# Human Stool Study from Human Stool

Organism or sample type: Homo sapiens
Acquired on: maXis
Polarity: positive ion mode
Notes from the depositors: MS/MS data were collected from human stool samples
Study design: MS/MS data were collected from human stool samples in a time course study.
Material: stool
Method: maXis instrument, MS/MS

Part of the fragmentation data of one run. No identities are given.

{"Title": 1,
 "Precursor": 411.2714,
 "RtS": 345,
 "msms": [[411.271, 100], [351.246, 18], [120.080, 8], [409.261, 8], [253.196, 7], [140.993, 7], [352.251, 7], [235.152, 6], [292.141, 6], [349.227, 6], [172.077, 5], [340.148, 5], [375.204, 5], [331.135, 5], [355.870, 5], [253.071, 5], [323.246, 5], [210.109, 5]]}

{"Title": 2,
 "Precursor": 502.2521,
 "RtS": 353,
 "msms": [[347.156, 100], [345.151, 64], [273.127, 62], [333.144, 62], [126.092, 54], [265.142, 52], [344.171, 47], [332.137, 45], [150.093, 44], [174.138, 42], [346.147, 42], [348.157, 41], [484.240, 40], [331.133, 37], [349.158, 37], [267.162, 35], [384.369, 35], [147.125, 33]]}

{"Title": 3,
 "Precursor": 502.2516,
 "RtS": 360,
 "msms": [[345.144, 100], [500.269, 15], [346.145, 13], [173.130, 13], [161.133, 12], [347.159, 12], [265.141, 11], [377.138, 11], [382.343, 10], [265.119, 10], [326.098, 10], [287.121, 9], [162.103, 9], [306.007, 9], [137.029, 9], [124.080, 8], [95.088, 8], [304.126, 8]]}

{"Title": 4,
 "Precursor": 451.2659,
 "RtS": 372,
 "msms": [[451.262, 100], [349.232, 52], [392.255, 28], [181.048, 27], [391.246, 23], [313.205, 22], [373.246, 22], [308.900, 19], [128.064, 16], [206.080, 15], [295.197, 14], [121.030, 13], [374.239, 13], [395.291, 12], [393.173, 12], [157.057, 12], [286.992, 12], [122.062, 12]]}

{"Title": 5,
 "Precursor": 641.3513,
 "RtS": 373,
 "msms": [[291.169, 100], [166.086, 49], [150.090, 39], [168.102, 38], [273.160, 35], [276.183, 29], [293.185, 29], [275.174, 28], [292.175, 27], [231.146, 21], [210.111, 18], [274.163, 17], [180.104, 15], [275.140, 15], [126.091, 14], [198.109, 14], [233.165, 14], [326.112, 14]]}

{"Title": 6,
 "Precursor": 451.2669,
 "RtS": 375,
 "msms": [[451.266, 100], [349.233, 26], [391.248, 11], [373.234, 8], [181.051, 7], [350.236, 6], [374.247, 4], [272.208, 4], [351.181, 4], [390.151, 4], [431.112, 4], [391.121, 4], [348.120, 4], [188.976, 4], [253.049, 4], [271.099, 4], [109.069, 3], [275.143, 3]]}

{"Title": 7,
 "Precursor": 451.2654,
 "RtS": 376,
 "msms": [[451.267, 100], [349.234, 30], [373.230, 16], [171.124, 10], [166.089, 9], [243.174, 8], [391.237, 8], [350.238, 8], [396.292, 7], [181.050, 7], [173.030, 7], [313.212, 7], [102.870, 7], [161.093, 6], [359.247, 6], [371.298, 6], [143.090, 6], [163.116, 6]]}

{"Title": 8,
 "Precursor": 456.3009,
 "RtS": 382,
 "msms": [[456.301, 100], [395.287, 72], [213.119, 54], [134.987, 47], [135.125, 46], [454.281, 44], [279.091, 41], [202.155, 41], [205.037, 40], [152.969, 38], [410.323, 38], [164.073, 38], [213.078, 38], [373.097, 38], [133.102, 37], [285.201, 37], [330.177, 37], [437.274, 37]]}

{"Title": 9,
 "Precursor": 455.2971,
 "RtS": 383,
 "msms": [[455.296, 100], [453.283, 33], [452.305, 30], [147.119, 25], [395.271, 24], [406.305, 20], [119.090, 19], [153.064, 16], [452.262, 15], [113.087, 13], [178.068, 13], [196.091, 13], [226.109, 13], [167.092, 13], [111.075, 13], [341.208, 13], [327.107, 12], [272.856, 12]]}

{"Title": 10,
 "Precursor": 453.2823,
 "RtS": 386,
 "msms": [[453.283, 100], [223.086, 64], [196.075, 30], [393.263, 24], [224.087, 19], [451.269, 19], [194.070, 15], [208.066, 13], [295.143, 12], [178.067, 12], [222.077, 11], [179.082, 11], [349.232, 10], [201.167, 9], [406.310, 9], [205.077, 8], [168.083, 8], [394.265, 8]]}

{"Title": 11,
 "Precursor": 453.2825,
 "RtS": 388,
 "msms": [[453.282, 100], [223.085, 30], [393.261, 15], [251.091, 12], [196.074, 11], [351.249, 10], [394.266, 8], [194.073, 8], [206.055, 8], [252.095, 6], [222.077, 6], [168.077, 5], [205.077, 5], [195.080, 5], [375.250, 5], [349.233, 4], [295.152, 4], [451.269, 4]]}

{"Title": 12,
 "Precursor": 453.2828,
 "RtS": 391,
 "msms": [[453.282, 100], [351.251, 19], [393.263, 11], [375.250, 9], [223.088, 6], [451.262, 5], [352.252, 4], [376.256, 4], [194.073, 3], [351.311, 2], [391.241, 2], [206.059, 2], [295.151, 2], [196.082, 2], [377.256, 2], [208.069, 2], [135.116, 2], [222.075, 2]]}

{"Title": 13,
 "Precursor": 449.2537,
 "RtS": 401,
 "msms": [[449.253, 100], [347.222, 58], [391.248, 56], [317.259, 50], [411.288, 50], [343.071, 49], [175.111, 46], [164.070, 38], [373.236, 38], [169.139, 37], [258.097, 37], [295.024, 37], [257.197, 36], [267.994, 35], [345.132, 35], [171.058, 34], [339.159, 34], [164.112, 34]]}

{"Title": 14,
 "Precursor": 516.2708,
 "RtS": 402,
 "msms": [[359.159, 100], [345.144, 87], [484.244, 60], [346.150, 31], [360.162, 30], [485.248, 28], [347.155, 20], [152.108, 19], [273.124, 19], [516.266, 10], [425.223, 10], [469.224, 10], [238.118, 10], [230.086, 9], [274.129, 9], [128.044, 9], [345.202, 9], [465.275, 8]]}

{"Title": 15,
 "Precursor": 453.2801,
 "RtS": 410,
 "msms": [[453.280, 100], [351.247, 42], [451.261, 33], [194.067, 18], [119.087, 17], [393.260, 17], [341.239, 16], [196.072, 14], [121.100, 14], [308.065, 13], [142.082, 12], [376.167, 12], [253.076, 12], [352.256, 12], [123.057, 12], [325.135, 12], [381.091, 12], [125.083, 12]]}

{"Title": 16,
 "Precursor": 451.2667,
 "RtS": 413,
 "msms": [[451.269, 100], [449.245, 38], [391.240, 21], [159.115, 17], [343.157, 16], [145.098, 16], [375.249, 15], [295.148, 14], [392.246, 14], [373.230, 14], [135.084, 13], [157.099, 13], [149.064, 13], [323.232, 12], [185.131, 12], [391.156, 12], [265.107, 12], [308.899, 12]]}

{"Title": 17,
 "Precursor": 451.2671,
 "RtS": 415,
 "msms": [[451.267, 100], [391.244, 17], [449.248, 15], [341.237, 13], [351.173, 13], [173.133, 12], [351.251, 12], [232.177, 12], [161.132, 12], [169.019, 12], [388.211, 12], [189.164, 11], [271.197, 11], [375.242, 10], [147.119, 10], [162.134, 9], [254.198, 9], [185.131, 9]]}

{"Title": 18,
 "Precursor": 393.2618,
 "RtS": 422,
 "msms": [[391.244, 100], [333.241, 72], [173.137, 58], [261.083, 55], [273.099, 54], [309.005, 45], [155.078, 43], [208.048, 42], [183.074, 42], [144.081, 41], [351.124, 41], [215.006, 41], [126.036, 39], [273.221, 39], [107.089, 38], [237.092, 38], [93.075, 38], [132.090, 38]]}

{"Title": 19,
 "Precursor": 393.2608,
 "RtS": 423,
 "msms": [[393.257, 100], [171.119, 21], [121.102, 15], [391.248, 14], [333.240, 12], [155.070, 12], [265.204, 11], [161.128, 10], [217.092, 10], [138.983, 10], [142.089, 10], [271.125, 10], [203.047, 9], [228.031, 9], [299.890, 9], [202.023, 9], [154.070, 9], [233.038, 9]]}

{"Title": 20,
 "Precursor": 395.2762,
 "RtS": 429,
 "msms": [[393.261, 100], [395.278, 79], [108.044, 16], [309.160, 16], [297.224, 15], [264.154, 14], [96.046, 12], [161.092, 12], [162.030, 12], [159.116, 12], [282.929, 12], [125.069, 11], [204.130, 11], [139.124, 11], [332.137, 11], [209.156, 11], [143.083, 11], [184.019, 11]]}

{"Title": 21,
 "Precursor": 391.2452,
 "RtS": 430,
 "msms": [[149.130, 100], [391.245, 99], [333.241, 73], [135.117, 65], [389.224, 49], [318.997, 47], [257.163, 43], [315.015, 42], [105.071, 41], [281.690, 41], [375.262, 41], [157.099, 41], [261.192, 40], [329.170, 40], [138.061, 40], [175.154, 39], [126.091, 38], [119.084, 38]]}

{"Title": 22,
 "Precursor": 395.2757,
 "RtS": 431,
 "msms": [[395.274, 100], [393.258, 39], [99.045, 13], [327.161, 11], [155.073, 11], [203.120, 9], [333.245, 9], [303.176, 8], [311.185, 8], [140.002, 8], [186.986, 8], [269.932, 8], [136.067, 8], [153.084, 8], [235.051, 8], [145.100, 8], [267.071, 8], [165.122, 8]]}

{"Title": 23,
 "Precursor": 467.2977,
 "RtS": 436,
 "msms": [[467.298, 100], [407.280, 30], [465.277, 23], [349.158, 20], [173.130, 19], [255.105, 16], [389.258, 16], [366.259, 14], [432.047, 13], [260.183, 13], [163.112, 13], [424.134, 13], [289.138, 13], [234.216, 12], [237.994, 12], [139.974, 12], [272.025, 12], [394.173, 12]]}

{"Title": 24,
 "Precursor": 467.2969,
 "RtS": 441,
 "msms": [[467.297, 100], [365.266, 18], [407.277, 14], [389.260, 9], [159.116, 6], [407.128, 5], [273.060, 5], [409.307, 5], [227.059, 5], [367.455, 5], [312.698, 5], [105.004, 5], [408.274, 5], [277.125, 5], [367.199, 5], [333.171, 4], [125.021, 4], [259.976, 4]]}

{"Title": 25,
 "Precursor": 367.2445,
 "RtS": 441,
 "msms": [[177.053, 100], [145.027, 45], [285.111, 40], [149.059, 21], [161.068, 16], [117.036, 15], [274.204, 14], [263.066, 13], [159.119, 13], [160.085, 13], [175.070, 13], [208.938, 13], [147.121, 12], [174.140, 12], [205.119, 12], [135.079, 12], [178.100, 12], [221.065, 12]]}

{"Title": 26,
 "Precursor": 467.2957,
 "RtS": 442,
 "msms": [[467.296, 100], [389.259, 23], [407.277, 11], [365.265, 10], [335.173, 9], [175.146, 9], [377.460, 9], [408.280, 8], [105.070, 7], [293.205, 7], [356.177, 7], [97.065, 7], [465.280, 7], [223.099, 7], [274.118, 7], [313.229, 7], [304.263, 7], [378.987, 7]]}

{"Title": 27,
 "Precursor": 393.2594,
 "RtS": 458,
 "msms": [[393.259, 100], [159.117, 68], [355.263, 65], [199.146, 43], [147.116, 43], [327.269, 41], [107.087, 41], [215.179, 37], [145.102, 37], [309.258, 35], [356.267, 33], [337.249, 32], [338.262, 32], [161.131, 31], [187.149, 29], [201.162, 29], [105.068, 28], [185.129, 27]]}

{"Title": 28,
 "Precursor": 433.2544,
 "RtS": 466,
 "msms": [[433.255, 100], [331.219, 41], [135.082, 35], [119.086, 33], [323.142, 19], [373.232, 18], [137.047, 17], [120.090, 16], [133.063, 16], [133.097, 15], [185.134, 15], [333.238, 14], [107.083, 14], [381.309, 14], [105.069, 13], [255.172, 13], [431.203, 13], [338.215, 11]]}

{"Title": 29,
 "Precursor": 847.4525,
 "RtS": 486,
 "msms": [[437.193, 100], [433.256, 49], [119.086, 24], [435.268, 20], [415.210, 17], [438.195, 16], [437.288, 11], [434.259, 11], [135.081, 7], [416.214, 6], [281.136, 4]]}

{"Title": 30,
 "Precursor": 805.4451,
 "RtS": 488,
 "msms": [[437.192, 100], [438.194, 31], [391.244, 28], [392.247, 8], [439.198, 7]]}

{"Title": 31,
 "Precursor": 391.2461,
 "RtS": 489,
 "msms": [[147.117, 100], [325.251, 95], [145.101, 83], [309.257, 54], [159.115, 43], [355.260, 40], [199.147, 36], [353.248, 34], [215.178, 33], [133.102, 32], [146.106, 29], [213.163, 28], [307.238, 26], [197.132, 23], [119.086, 23], [371.255, 23], [336.243, 23], [373.269, 22]]}

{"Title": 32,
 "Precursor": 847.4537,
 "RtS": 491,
 "msms": [[437.192, 100], [433.256, 48], [435.270, 25], [119.086, 13], [434.258, 12], [415.211, 12], [438.196, 9], [437.285, 8], [135.080, 7], [436.273, 6], [416.214, 5]]}

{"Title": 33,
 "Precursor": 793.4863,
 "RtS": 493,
 "msms": [[437.192, 100], [438.195, 40], [379.279, 24], [439.198, 9], [380.288, 6]]}

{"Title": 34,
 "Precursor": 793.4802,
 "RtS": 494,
 "msms": [[437.192, 100], [438.196, 32], [379.280, 23], [380.279, 6], [439.198, 5]]}

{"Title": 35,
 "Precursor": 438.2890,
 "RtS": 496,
 "msms": [[438.287, 100], [436.271, 67], [435.270, 30], [335.254, 28], [326.161, 25], [337.198, 25], [333.244, 23], [377.258, 23], [159.116, 21], [177.053, 19], [171.126, 17], [301.189, 17], [412.225, 16], [205.153, 15], [327.178, 15], [126.092, 15], [323.180, 15], [125.023, 15]]}

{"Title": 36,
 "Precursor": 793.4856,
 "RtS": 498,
 "msms": [[437.192, 100], [438.196, 29], [379.283, 18], [435.271, 13], [437.273, 7], [381.285, 7], [377.268, 6], [439.208, 6], [375.250, 5], [438.268, 4]]}

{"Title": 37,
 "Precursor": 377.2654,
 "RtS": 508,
 "msms": [[377.263, 100], [357.280, 51], [147.117, 31], [133.100, 25], [135.117, 23], [358.283, 22], [195.139, 21], [189.164, 19], [199.146, 19], [149.131, 19], [107.085, 18], [215.177, 18], [105.070, 18], [261.182, 17], [109.101, 16], [159.116, 16], [175.147, 16], [201.164, 16]]}

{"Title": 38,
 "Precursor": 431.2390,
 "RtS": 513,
 "msms": [[195.138, 100], [119.086, 97], [131.086, 66], [295.152, 55], [135.080, 42], [321.159, 41], [429.249, 35], [147.084, 32], [91.056, 30], [105.074, 30], [139.110, 30], [147.120, 30], [193.123, 29], [375.247, 28], [318.237, 27], [320.105, 27], [299.241, 27], [121.099, 26]]}

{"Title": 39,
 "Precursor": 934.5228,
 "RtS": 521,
 "msms": [[500.212, 100], [387.131, 51], [613.298, 50], [614.301, 40], [290.082, 39], [203.134, 35], [684.326, 33], [472.227, 33], [501.225, 31], [585.329, 31], [437.184, 30], [299.153, 25], [183.159, 24], [272.065, 23], [896.523, 21], [495.298, 20], [260.165, 19], [512.341, 19]]}

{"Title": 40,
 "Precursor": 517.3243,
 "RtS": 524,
 "msms": [[517.332, 100], [139.051, 76], [121.040, 44], [515.330, 28], [103.042, 23], [140.055, 19], [91.053, 15], [515.367, 14], [499.335, 13], [415.293, 13], [173.144, 12], [166.099, 12], [357.248, 12], [111.055, 11], [459.248, 11], [262.002, 11], [143.002, 11], [323.092, 11]]}

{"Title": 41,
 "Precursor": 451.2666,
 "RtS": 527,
 "msms": [[363.178, 100], [182.055, 56], [364.183, 33], [195.065, 25], [307.152, 24], [191.110, 22], [321.171, 21], [326.169, 21], [165.054, 19], [451.272, 18], [266.136, 17], [209.081, 15], [122.035, 14], [261.164, 13], [357.283, 13], [135.049, 12], [205.117, 12], [308.163, 12]]}

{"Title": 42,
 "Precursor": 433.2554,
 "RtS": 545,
 "msms": [[433.255, 100], [331.225, 15], [373.233, 11], [355.223, 8], [431.244, 4], [195.063, 4], [165.086, 4], [172.113, 3], [210.968, 3], [267.175, 3], [374.234, 3], [150.103, 3], [332.228, 3], [153.096, 2], [395.797, 2], [198.134, 2], [387.157, 2], [253.157, 2]]}

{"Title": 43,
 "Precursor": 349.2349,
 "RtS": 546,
 "msms": [[181.113, 100], [172.111, 88], [289.213, 65], [347.225, 65], [162.093, 55], [119.085, 54], [122.069, 54], [154.106, 54], [184.086, 54], [307.195, 54], [221.088, 53], [271.141, 53], [105.071, 52], [107.050, 52], [251.070, 52], [170.013, 51], [110.018, 50], [121.096, 50]]}

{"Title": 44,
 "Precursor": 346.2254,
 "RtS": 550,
 "msms": [[98.976, 100], [307.159, 52], [153.095, 43], [201.112, 40], [285.130, 35], [135.119, 32], [303.165, 27], [171.111, 26], [266.151, 26], [180.100, 23], [231.109, 23], [305.178, 23], [141.989, 22], [307.228, 21], [125.098, 20], [177.011, 20], [325.164, 20], [263.878, 19]]}

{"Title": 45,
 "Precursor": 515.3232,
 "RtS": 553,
 "msms": [[137.046, 100], [515.322, 15], [138.049, 10], [107.085, 8], [344.285, 6], [163.077, 5], [459.247, 5], [513.354, 5], [212.081, 5], [133.106, 5], [142.027, 4], [142.084, 4], [201.167, 4], [219.224, 4], [497.316, 4], [299.222, 4], [397.306, 4], [399.248, 4]]}

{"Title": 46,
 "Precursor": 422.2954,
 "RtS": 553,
 "msms": [[422.297, 100], [420.287, 27], [240.146, 24], [199.148, 23], [221.070, 22], [243.240, 22], [130.074, 21], [375.254, 20], [305.187, 20], [419.279, 20], [142.991, 19], [241.124, 19], [341.233, 19], [75.901, 18], [166.060, 18], [323.229, 18], [190.095, 18], [197.028, 18]]}

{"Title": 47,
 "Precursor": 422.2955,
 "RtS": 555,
 "msms": [[422.295, 100], [420.279, 63], [214.098, 34], [225.027, 33], [313.170, 32], [395.307, 32], [109.103, 30], [194.999, 30], [316.209, 29], [339.195, 29], [139.002, 28], [314.193, 28], [124.118, 28], [121.067, 27], [182.813, 27], [214.048, 27], [272.029, 27], [259.855, 26]]}

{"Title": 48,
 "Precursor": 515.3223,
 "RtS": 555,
 "msms": [[137.046, 100], [515.324, 22], [513.321, 13], [105.072, 13], [135.117, 12], [113.061, 11], [175.150, 10], [172.886, 9], [121.107, 9], [253.138, 8], [220.178, 8], [176.150, 8], [189.164, 8], [370.675, 8], [174.135, 8], [410.094, 8], [473.319, 8], [138.075, 8]]}

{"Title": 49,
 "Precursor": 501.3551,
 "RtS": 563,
 "msms": [[501.356, 100], [400.434, 8], [222.126, 8], [499.374, 8], [327.182, 8], [416.138, 7], [441.232, 7], [371.159, 7], [193.133, 7], [267.170, 7], [163.075, 7], [233.050, 7], [476.151, 7], [378.921, 7], [464.744, 7], [221.104, 6], [162.094, 6], [268.282, 6]]}

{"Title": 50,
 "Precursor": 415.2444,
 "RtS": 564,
 "msms": [[415.243, 100], [313.215, 84], [413.191, 23], [315.221, 23], [355.222, 20], [175.142, 19], [314.222, 18], [335.197, 15], [316.227, 13], [337.212, 13], [119.084, 13], [283.245, 12], [113.062, 12], [121.108, 11], [202.022, 11], [125.033, 10], [125.016, 10], [313.109, 10]]}

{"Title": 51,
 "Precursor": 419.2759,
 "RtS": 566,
 "msms": [[419.275, 100], [417.260, 28], [359.251, 27], [317.244, 10], [153.995, 6], [182.074, 5], [325.072, 5], [201.167, 5], [360.255, 5], [267.161, 4], [279.163, 4], [131.086, 4], [159.011, 4], [307.180, 4], [416.295, 4], [98.108, 4], [119.055, 4], [140.991, 4]]}

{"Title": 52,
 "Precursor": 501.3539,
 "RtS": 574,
 "msms": [[501.353, 100], [420.238, 4], [273.109, 3], [499.372, 3], [180.079, 3], [198.977, 3], [295.063, 3], [107.089, 3], [187.154, 3], [329.072, 3], [375.138, 3], [446.138, 3], [464.315, 3], [207.023, 3], [225.097, 3], [134.959, 3], [163.110, 3], [216.095, 3]]}

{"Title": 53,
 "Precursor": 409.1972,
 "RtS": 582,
 "msms": [[409.199, 100], [147.118, 11], [258.098, 10], [197.083, 10], [107.050, 10], [352.152, 9], [351.141, 9], [131.957, 8], [173.132, 8], [147.152, 8], [265.191, 8], [272.101, 8], [292.144, 8], [149.097, 8], [149.133, 7], [218.063, 7], [294.210, 7], [181.107, 7]]}

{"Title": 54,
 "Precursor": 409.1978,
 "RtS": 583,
 "msms": [[409.196, 100], [157.104, 12], [147.079, 12], [163.078, 12], [311.280, 11], [345.187, 11], [175.128, 10], [161.093, 10], [306.118, 9], [141.982, 8], [143.088, 8], [149.135, 8], [159.120, 8], [161.137, 8], [155.067, 8], [191.105, 8], [272.101, 8], [350.721, 7]]}

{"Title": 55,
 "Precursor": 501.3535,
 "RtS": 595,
 "msms": [[501.354, 100], [499.375, 23], [499.336, 22], [275.155, 15], [155.087, 13], [119.084, 11], [257.144, 11], [282.207, 10], [337.210, 10], [314.278, 9], [203.181, 9], [293.165, 9], [364.330, 8], [245.153, 8], [276.149, 8], [328.240, 8], [154.976, 8], [367.245, 8]]}

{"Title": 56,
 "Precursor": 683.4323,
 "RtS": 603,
 "msms": [[683.430, 100], [239.134, 8], [213.973, 7], [415.258, 6], [275.154, 6], [299.106, 5], [257.142, 5], [357.132, 5], [301.140, 5], [394.260, 4], [409.197, 4], [135.097, 4], [599.276, 4], [533.812, 4], [171.069, 4], [255.223, 4], [276.080, 4], [320.232, 4]]}

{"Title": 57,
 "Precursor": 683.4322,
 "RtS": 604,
 "msms": [[683.432, 100], [275.151, 11], [343.161, 8], [257.141, 8], [417.256, 7], [442.686, 7], [387.255, 6], [369.237, 6], [442.217, 6], [217.082, 6], [373.242, 6], [467.266, 5], [155.127, 5], [263.198, 5], [551.351, 5], [135.117, 5], [348.194, 5], [293.256, 5]]}

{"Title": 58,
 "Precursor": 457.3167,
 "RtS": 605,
 "msms": [[137.046, 100], [457.322, 23], [175.149, 18], [155.008, 16], [165.091, 16], [121.099, 11], [161.131, 11], [98.981, 10], [107.083, 10], [275.153, 9], [95.084, 9], [119.084, 9], [109.105, 9], [136.081, 8], [181.073, 8], [199.148, 7], [239.135, 7], [343.223, 7]]}

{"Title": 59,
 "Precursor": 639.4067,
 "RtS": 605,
 "msms": [[639.407, 100], [301.133, 13], [341.204, 12], [363.207, 12], [343.219, 9], [365.133, 8], [359.211, 8], [379.223, 7], [637.382, 6], [335.187, 6], [319.220, 6], [328.228, 6], [217.060, 5], [258.949, 5], [343.186, 5], [363.268, 5], [263.140, 5], [362.220, 5]]}

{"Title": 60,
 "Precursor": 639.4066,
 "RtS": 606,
 "msms": [[639.405, 100], [363.215, 19], [341.203, 13], [319.216, 8], [301.142, 7], [302.147, 6], [327.233, 5], [321.236, 5], [313.212, 5], [317.204, 4], [350.196, 4], [361.277, 4], [376.193, 4], [312.045, 4], [389.181, 4], [417.259, 4], [354.801, 4], [540.913, 4]]}

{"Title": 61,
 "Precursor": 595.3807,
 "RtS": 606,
 "msms": [[595.378, 100], [319.223, 89], [301.140, 42], [320.225, 12], [302.147, 9], [317.206, 9], [327.223, 9], [293.199, 7], [517.277, 6], [149.022, 6], [314.217, 6], [435.152, 6], [142.936, 5], [300.262, 5], [281.153, 5], [333.219, 5], [316.969, 4], [406.815, 4]]}

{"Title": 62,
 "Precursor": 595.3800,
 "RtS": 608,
 "msms": [[595.380, 100], [319.224, 99], [301.141, 39], [320.228, 22], [317.209, 15], [279.235, 7], [399.285, 7], [302.141, 7], [328.233, 7], [336.178, 7], [313.212, 7], [229.043, 6], [517.360, 6], [206.205, 5], [361.153, 5], [593.391, 5], [133.069, 5], [385.254, 5]]}

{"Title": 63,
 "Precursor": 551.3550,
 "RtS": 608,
 "msms": [[551.354, 100], [423.303, 6], [254.100, 6], [510.256, 6], [277.212, 4], [450.246, 4], [117.057, 4], [229.051, 4], [244.124, 4], [411.048, 4], [98.976, 4], [199.137, 4], [510.090, 4], [109.104, 4], [133.106, 4], [135.125, 4], [431.238, 3], [259.115, 3]]}

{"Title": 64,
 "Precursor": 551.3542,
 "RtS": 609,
 "msms": [[551.356, 100], [415.194, 7], [140.073, 7], [509.255, 7], [325.203, 5], [415.238, 5], [410.228, 5], [335.191, 5], [535.271, 5], [525.292, 5], [195.135, 5], [171.080, 5], [127.031, 5], [547.535, 5], [463.271, 4], [412.201, 4], [263.227, 4], [420.373, 4]]}

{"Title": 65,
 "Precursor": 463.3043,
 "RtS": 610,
 "msms": [[463.302, 100], [149.095, 11], [243.116, 11], [109.105, 11], [95.087, 10], [403.284, 10], [312.230, 9], [189.159, 9], [159.985, 9], [201.162, 9], [147.115, 8], [424.750, 8], [180.066, 8], [297.149, 8], [133.097, 8], [99.051, 8], [379.200, 8], [121.065, 8]]}

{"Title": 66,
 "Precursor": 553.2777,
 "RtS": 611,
 "msms": [[551.354, 100], [553.278, 98], [509.257, 16], [466.250, 12], [525.284, 12], [431.227, 10], [535.264, 10], [111.044, 9], [481.269, 8], [223.131, 8], [327.246, 7], [351.172, 7], [423.221, 7], [465.223, 6], [338.262, 6], [473.319, 6], [337.751, 6], [394.276, 5]]}

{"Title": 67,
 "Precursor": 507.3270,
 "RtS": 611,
 "msms": [[507.327, 100], [339.284, 13], [435.244, 8], [155.010, 7], [421.234, 7], [183.111, 6], [239.131, 5], [173.140, 5], [199.014, 5], [140.067, 5], [304.104, 5], [329.159, 5], [261.093, 4], [281.183, 4], [368.187, 4], [369.145, 4], [144.079, 4], [271.128, 4]]}

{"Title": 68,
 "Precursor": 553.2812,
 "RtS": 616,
 "msms": [[553.278, 100], [551.357, 33], [510.250, 10], [525.281, 9], [526.288, 9], [509.261, 8], [481.275, 5], [454.266, 5], [357.290, 4], [357.702, 4], [452.245, 4], [479.256, 4], [535.271, 4], [327.223, 4], [369.169, 4], [465.226, 4], [491.286, 4], [313.212, 4]]}

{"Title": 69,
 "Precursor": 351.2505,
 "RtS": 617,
 "msms": [[351.251, 100], [163.115, 20], [279.187, 16], [150.101, 14], [319.132, 14], [349.231, 14], [111.082, 14], [313.212, 14], [91.056, 13], [123.078, 13], [132.978, 13], [178.052, 12], [235.206, 12], [199.067, 12], [205.202, 12], [151.042, 12], [161.141, 12], [135.121, 11]]}

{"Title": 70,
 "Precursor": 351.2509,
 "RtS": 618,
 "msms": [[351.251, 100], [149.123, 12], [147.120, 12], [256.164, 12], [287.063, 12], [309.160, 12], [159.987, 11], [291.229, 11], [339.222, 11], [135.084, 11], [178.042, 11], [95.086, 10], [276.232, 10], [123.046, 10], [179.139, 10], [121.085, 10], [98.975, 10], [324.244, 10]]}

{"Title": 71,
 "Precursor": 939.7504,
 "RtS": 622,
 "msms": [[639.486, 100], [640.488, 41], [357.231, 34], [339.220, 21], [375.241, 17], [641.490, 10], [358.234, 7], [376.245, 4]]}

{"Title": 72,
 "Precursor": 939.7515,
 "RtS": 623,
 "msms": [[639.486, 100], [357.231, 39], [640.489, 39], [339.220, 20], [375.241, 17], [358.234, 10], [641.492, 8], [340.224, 7]]}

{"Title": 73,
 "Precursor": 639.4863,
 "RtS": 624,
 "msms": [[357.230, 100], [339.220, 95], [337.271, 68], [321.209, 32], [375.241, 26], [323.252, 24], [639.487, 19], [340.222, 16], [358.232, 15], [338.273, 15], [341.210, 11], [376.243, 11], [324.258, 7], [359.225, 7], [322.218, 6], [343.223, 5], [303.274, 5], [351.252, 5]]}

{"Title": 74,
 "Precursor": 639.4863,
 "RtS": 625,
 "msms": [[339.219, 100], [357.231, 92], [337.270, 76], [375.240, 53], [323.254, 42], [358.233, 28], [639.485, 27], [321.211, 21], [341.213, 18], [338.276, 16], [340.222, 14], [339.267, 12], [322.212, 9], [327.228, 8], [206.203, 8], [343.217, 8], [319.233, 6], [355.210, 6]]}
